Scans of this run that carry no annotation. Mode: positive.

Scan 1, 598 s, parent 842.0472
(137.133 4), (145.120 9), (184.080 10), (236.238 22), (237.237 11), (261.219 28), (273.213 24), (287.243 12), (317.243 13), (403.344 7), (549.493 34), (553.507 17), (559.555 26), (560.576 26), (599.488 35), (629.993 100), (809.703 41)

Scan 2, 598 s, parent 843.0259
(109.103 9), (161.136 9), (173.137 5), (231.174 11), (233.192 13), (239.247 13), (248.230 10), (313.274 12), (454.970 10), (521.459 37), (523.472 26), (541.428 16), (543.444 14), (545.452 46), (547.466 13), (549.476 14), (551.505 80), (569.452 46), (569.465 9), (571.456 6), (571.470 29), (573.484 30), (575.499 91), (577.519 100), (577.559 14), (601.527 47), (603.520 21), (603.543 15), (605.543 37), (627.536 6), (630.998 11), (631.018 6), (649.030 18), (825.695 76), (825.725 14), (840.026 7)

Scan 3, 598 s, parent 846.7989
(121.102 2), (163.149 3), (243.210 5), (244.214 4), (261.220 7), (262.224 8), (263.232 5), (311.257 4), (312.261 4), (313.273 5), (314.279 3), (339.288 2), (545.453 8), (546.458 26), (547.465 40), (548.473 59), (549.481 88), (550.489 100), (551.492 100), (571.468 18), (572.474 54), (573.479 87), (574.488 56), (575.493 70), (576.505 16), (577.509 20), (579.528 3), (599.499 9), (600.504 36), (601.509 53), (602.519 7), (603.525 10), (811.707 16), (828.709 3), (829.714 80), (844.044 6)

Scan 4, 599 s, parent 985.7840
(59.064 3), (195.033 3), (575.501 3), (621.482 10), (707.397 6), (900.712 90), (900.753 9), (919.711 10), (925.666 2), (925.694 16), (925.733 24), (927.738 21), (949.714 43), (985.787 100)

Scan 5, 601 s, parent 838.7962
(236.236 6), (239.238 3), (264.267 4), (523.467 15), (549.484 4), (551.502 100), (557.453 4), (558.452 3), (558.557 7), (565.477 14), (577.512 28), (579.529 13), (584.457 3), (761.492 6), (773.535 5), (821.705 3), (838.787 68)

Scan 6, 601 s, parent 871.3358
(163.149 2), (243.211 3), (261.222 8), (263.237 3), (313.273 4), (317.248 3), (337.274 4), (571.470 21), (573.486 90), (574.487 4), (575.502 100), (576.505 5), (577.516 2), (597.485 76), (598.491 4), (599.500 35), (601.517 7), (835.711 8), (853.723 50), (854.730 5), (867.986 3)

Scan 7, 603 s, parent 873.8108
(239.235 3), (244.214 5), (245.218 3), (261.222 7), (262.223 6), (263.230 5), (313.272 6), (314.278 6), (315.281 4), (337.273 3), (339.282 4), (340.288 5), (550.487 6), (551.491 12), (552.499 7), (572.472 10), (573.482 15), (574.489 33), (575.496 67), (576.502 93), (577.507 93), (578.512 71), (579.523 19), (580.526 11), (597.484 5), (598.488 29), (599.493 64), (600.497 65), (601.510 10), (602.515 12), (603.529 4), (604.531 4), (838.720 11), (855.734 6), (856.738 100), (871.001 6)

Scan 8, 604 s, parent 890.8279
(262.252 3), (264.270 4), (265.257 2), (574.480 3), (575.504 38), (576.503 3), (577.515 15), (578.510 2), (579.531 3), (591.498 8), (599.503 3), (601.523 4), (603.531 100), (608.595 5), (610.590 3), (612.608 3), (617.506 3), (626.606 3), (872.838 3), (872.869 4), (873.755 7)

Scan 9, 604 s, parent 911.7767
(59.065 4), (147.117 1), (149.134 1), (243.212 2), (245.230 1), (247.241 2), (261.225 3), (263.236 3), (265.256 3), (317.252 2), (337.274 3), (339.290 3), (525.475 2), (547.471 1), (573.490 4), (575.501 5), (577.501 3), (578.514 2), (589.512 1), (591.526 1), (597.485 32), (599.500 45), (601.517 39), (603.525 3), (603.544 1), (613.505 1), (623.502 3), (625.520 6), (637.510 1), (651.529 1), (861.721 3), (879.720 2), (879.745 6), (894.738 3), (896.770 1), (911.772 100)

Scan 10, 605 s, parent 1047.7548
(116.970 11), (195.035 100), (369.375 3), (853.712 10), (1047.753 55)

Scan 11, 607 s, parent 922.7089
(263.237 3), (287.237 3), (289.253 3), (311.248 4), (313.253 5), (313.272 3), (314.278 2), (315.270 3), (337.274 5), (339.289 4), (573.487 20), (575.502 54), (576.504 33), (577.508 28), (597.486 6), (599.501 50), (600.506 7), (601.515 37), (603.532 4), (623.501 52), (624.507 7), (625.517 100), (627.533 21), (648.502 9), (649.513 29), (651.531 35), (887.745 8), (905.755 99), (919.855 6)

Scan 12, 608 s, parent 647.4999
(171.122 1), (313.274 3), (647.508 100)

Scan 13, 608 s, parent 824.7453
(184.074 3), (523.457 4), (524.470 19), (525.476 13), (525.496 1), (526.481 8), (526.497 2), (527.484 14), (548.475 7), (549.484 12), (550.484 12), (551.482 9), (552.491 8), (552.524 4), (553.488 6), (575.507 2), (577.510 3), (577.537 2), (578.511 11), (579.499 4), (579.522 6), (581.531 3), (822.142 2), (824.747 100)

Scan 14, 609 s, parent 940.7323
(60.084 1), (262.250 2), (264.275 3), (573.498 2), (575.503 6), (577.518 1), (593.517 1), (599.508 6), (601.514 3), (603.526 2), (605.548 2), (612.597 3), (612.626 3), (625.522 2), (627.534 2), (629.543 1), (636.627 1), (922.766 2), (923.760 5), (937.751 3), (940.742 100)

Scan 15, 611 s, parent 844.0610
(137.067 4), (261.220 3), (263.260 9), (313.171 13), (415.350 11), (427.354 4), (573.462 33), (631.987 5), (825.998 5), (826.723 100), (829.728 16)

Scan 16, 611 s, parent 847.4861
(237.220 2), (239.238 2), (245.224 2), (261.222 3), (263.236 3), (313.274 6), (317.250 3), (337.273 3), (523.465 3), (547.470 38), (548.471 21), (549.485 89), (550.490 60), (550.785 2), (551.500 30), (552.506 23), (573.485 100), (574.489 81), (575.498 71), (576.505 53), (577.518 12), (578.523 7), (601.518 22), (602.519 18), (603.527 3), (811.705 4), (812.720 5), (829.729 9), (830.728 24), (844.042 3), (845.049 3)

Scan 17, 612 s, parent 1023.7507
(116.970 6), (168.990 16), (194.953 2), (195.036 100), (601.514 2), (625.498 6), (650.549 2), (878.744 4), (887.733 9), (903.738 5), (1023.758 34)

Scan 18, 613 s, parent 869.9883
(238.246 13), (255.210 14), (263.251 9), (264.269 62), (265.272 100), (266.277 42), (525.471 6), (572.478 20), (577.550 14), (586.592 27), (587.592 7), (588.605 45), (589.488 21), (589.591 41), (613.492 7), (851.716 25), (851.745 25), (852.735 33), (867.084 17)

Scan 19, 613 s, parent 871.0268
(201.165 5), (203.178 6), (233.187 12), (239.234 10), (243.209 5), (259.208 7), (264.264 7), (266.249 5), (285.219 7), (287.239 12), (313.274 22), (523.421 6), (523.472 21), (523.497 8), (547.473 18), (549.486 41), (551.498 82), (571.452 7), (571.472 30), (571.693 6), (573.487 62), (575.501 81), (577.518 27), (579.530 21), (597.488 100), (599.500 57), (601.516 16), (603.531 49), (603.570 7), (605.556 13), (625.503 12), (835.714 17), (835.732 5), (852.708 11), (853.722 84), (855.743 15)

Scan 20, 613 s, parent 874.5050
(261.222 4), (262.224 3), (263.237 4), (313.274 3), (550.494 2), (573.484 20), (574.488 37), (575.500 60), (576.505 100), (577.511 46), (578.520 41), (579.523 10), (599.501 37), (600.505 85), (601.508 27), (602.520 14), (603.522 4), (838.734 6), (839.731 2), (856.744 38), (857.744 20)

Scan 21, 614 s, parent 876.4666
(109.101 2), (121.100 5), (137.136 4), (175.151 2), (239.234 3), (262.224 7), (263.231 8), (264.239 3), (314.275 4), (318.232 4), (319.263 7), (340.296 5), (573.478 3), (573.488 6), (574.487 17), (575.495 55), (576.499 72), (577.509 76), (578.514 100), (578.555 6), (579.522 33), (580.524 43), (599.495 17), (600.508 61), (601.509 62), (602.511 63), (602.553 8), (603.505 7), (603.533 10), (604.526 7), (604.560 7), (605.528 11), (840.742 19), (857.752 15), (858.754 57), (874.749 7)

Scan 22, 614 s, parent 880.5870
(551.503 19), (552.502 12), (574.495 14), (575.519 11), (577.496 5), (578.514 7), (596.468 4), (599.495 6), (599.522 2), (600.498 20), (622.480 10), (623.492 5), (878.724 100), (878.778 16)

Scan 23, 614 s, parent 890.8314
(57.074 3), (212.239 8), (236.239 20), (264.268 16), (340.353 12), (549.492 84), (550.047 5), (550.507 10), (551.496 8), (575.496 59), (575.531 5), (577.520 100), (579.531 31), (586.596 29), (592.538 5), (602.541 5), (603.526 58), (603.557 18), (608.599 5), (634.487 11), (872.815 33), (872.847 40), (880.740 10)

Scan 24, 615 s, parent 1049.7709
(116.970 10), (134.978 4), (195.036 100), (339.288 2), (575.498 10), (601.512 13), (603.538 5), (627.538 5), (649.521 5), (651.543 13), (675.536 8), (948.786 5), (1049.766 60)

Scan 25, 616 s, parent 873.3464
(163.148 2), (243.210 5), (261.221 9), (265.254 3), (313.275 9), (339.287 6), (523.469 2), (549.487 8), (551.500 7), (573.486 58), (574.493 4), (575.503 46), (576.505 3), (577.517 100), (578.522 8), (599.501 78), (600.503 7), (601.518 11), (603.533 4), (837.731 7), (855.741 29), (856.742 4), (866.728 4)

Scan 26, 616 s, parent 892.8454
(262.254 17), (264.267 4), (549.488 5), (575.504 12), (577.516 68), (593.511 4), (603.535 3), (605.553 8), (610.497 3), (611.499 2), (612.502 2), (612.604 17), (619.529 2), (827.659 2), (857.707 2), (874.836 2), (875.752 3), (881.754 4), (892.842 100)

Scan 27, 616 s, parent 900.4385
(243.211 3), (261.220 4), (262.229 4), (263.235 3), (289.251 3), (337.282 3), (339.291 8), (340.292 3), (549.491 3), (550.488 5), (573.486 2), (574.487 2), (575.502 14), (576.506 24), (577.517 8), (578.517 9), (597.485 7), (598.491 9), (599.500 56), (600.505 100), (601.516 52), (602.521 84), (603.531 37), (604.534 65), (605.540 7), (625.515 14), (626.520 33), (627.526 5), (628.530 7), (654.543 2), (864.747 13), (865.756 3), (882.758 76), (883.758 16), (896.937 4), (898.776 4)

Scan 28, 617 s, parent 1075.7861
(116.969 7), (195.036 100), (196.151 2), (649.515 6), (977.712 11), (977.766 10), (1039.749 3), (1075.781 60)

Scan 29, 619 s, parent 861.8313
(263.237 4), (265.253 2), (313.273 4), (338.278 3), (339.287 5), (340.294 5), (538.499 3), (550.487 3), (561.484 41), (562.488 69), (563.500 60), (564.504 100), (565.517 7), (566.518 17), (573.486 10), (574.487 21), (575.501 35), (576.503 65), (577.517 8), (578.517 14), (587.500 34), (588.504 73), (589.518 10), (590.520 17), (592.537 3), (601.516 23), (602.518 54), (603.531 14), (604.536 38), (826.727 6), (843.835 2), (844.739 27), (859.037 3)

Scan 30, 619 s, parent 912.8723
(263.235 3), (339.292 4), (563.499 3), (564.509 6), (565.508 5), (566.516 7), (567.520 3), (587.498 5), (587.515 3), (589.515 18), (590.518 4), (591.524 6), (593.545 3), (599.500 39), (601.511 20), (603.533 11), (606.614 3), (611.507 2), (613.514 31), (614.620 2), (615.529 100), (617.546 10), (625.515 17), (627.529 17), (630.618 14), (632.628 29), (639.520 5), (648.622 2), (650.644 6), (827.703 14), (854.732 11), (877.764 5), (894.856 31), (895.767 42), (909.937 3), (912.865 59)

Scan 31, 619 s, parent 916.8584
(59.067 6), (264.269 5), (549.491 3), (551.519 5), (575.502 16), (577.521 22), (592.523 3), (601.519 29), (603.517 4), (603.535 5), (613.520 4), (614.601 9), (615.532 14), (617.531 5), (619.497 4), (627.537 3), (632.629 3), (632.660 4), (634.625 4), (636.632 4), (660.511 5), (898.857 39), (899.724 3), (899.759 9), (899.797 3), (916.848 100)

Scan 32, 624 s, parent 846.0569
(265.268 15), (393.402 18), (461.327 13), (548.482 24), (563.496 37), (588.610 30), (589.562 100), (743.619 25), (785.685 17), (785.724 17), (825.109 18)

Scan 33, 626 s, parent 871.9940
(262.252 4), (264.273 16), (265.272 6), (266.277 20), (289.262 6), (327.301 6), (393.407 17), (443.389 11), (549.492 37), (552.505 8), (565.535 8), (573.473 8), (574.488 27), (576.502 13), (578.524 31), (587.511 6), (588.580 17), (591.537 21), (598.489 4), (599.514 13), (600.499 26), (601.511 55), (612.632 9), (614.599 9), (615.595 4), (617.628 9), (853.789 15), (854.740 25), (868.727 100), (869.061 15)

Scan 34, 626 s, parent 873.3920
(313.267 6), (573.486 12), (575.504 88), (576.504 8), (577.505 21), (577.525 41), (577.552 8), (599.505 23), (601.523 100), (602.520 3), (603.533 11), (657.195 3), (857.765 14)

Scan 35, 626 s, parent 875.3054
(263.238 3), (265.253 2), (313.274 3), (339.290 2), (551.503 3), (573.488 4), (575.503 91), (576.506 2), (577.518 90), (578.522 2), (579.535 2), (601.519 100), (602.523 2), (603.533 10), (839.748 2), (857.758 12)

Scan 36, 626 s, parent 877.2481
(263.238 3), (264.240 3), (265.250 3), (313.274 3), (314.279 2), (339.288 3), (340.294 2), (551.499 2), (553.513 3), (574.490 2), (575.503 29), (576.506 76), (577.511 100), (578.521 72), (579.523 80), (580.536 2), (601.517 27), (602.521 75), (603.525 95), (604.533 7), (605.540 9), (841.753 4), (859.767 21)

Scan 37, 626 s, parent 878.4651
(245.225 2), (247.236 3), (263.237 5), (265.250 4), (553.513 3), (574.511 7), (575.489 12), (576.502 46), (577.507 91), (578.512 100), (579.525 92), (580.500 3), (580.524 23), (580.548 7), (601.514 14), (602.519 64), (603.521 73), (603.562 5), (604.525 44), (604.544 10), (604.555 5), (605.523 15), (842.733 6), (860.771 12), (860.797 6), (876.746 2), (876.790 10)

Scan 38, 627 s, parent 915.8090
(59.067 3), (151.148 2), (245.225 4), (247.243 4), (263.236 7), (265.252 9), (267.275 2), (271.242 2), (289.253 3), (317.243 2), (337.270 5), (339.291 9), (341.304 3), (345.275 2), (527.480 3), (551.501 2), (575.495 13), (577.513 37), (593.541 4), (594.545 2), (599.500 42), (601.513 71), (603.528 71), (605.548 11), (616.535 2), (618.552 3), (627.532 35), (629.540 3), (632.629 4), (633.635 3), (865.762 7), (883.770 16), (897.874 8), (898.779 4), (900.801 6), (915.806 100)

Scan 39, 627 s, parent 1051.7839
(116.967 13), (152.987 2), (195.036 100), (289.248 2), (295.244 6), (313.248 3), (339.293 7), (577.519 10), (603.531 72), (603.559 3), (603.584 8), (623.516 5), (625.509 9), (627.517 5), (627.575 6), (629.545 34), (629.579 6), (649.532 10), (651.530 29), (651.563 12), (653.530 5), (677.529 5), (893.756 17), (1051.778 93)

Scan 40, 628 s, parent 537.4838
(71.091 1), (537.489 100)

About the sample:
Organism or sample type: Homo sapiens
Material: plasma
Method: QTOF positive mode
Project: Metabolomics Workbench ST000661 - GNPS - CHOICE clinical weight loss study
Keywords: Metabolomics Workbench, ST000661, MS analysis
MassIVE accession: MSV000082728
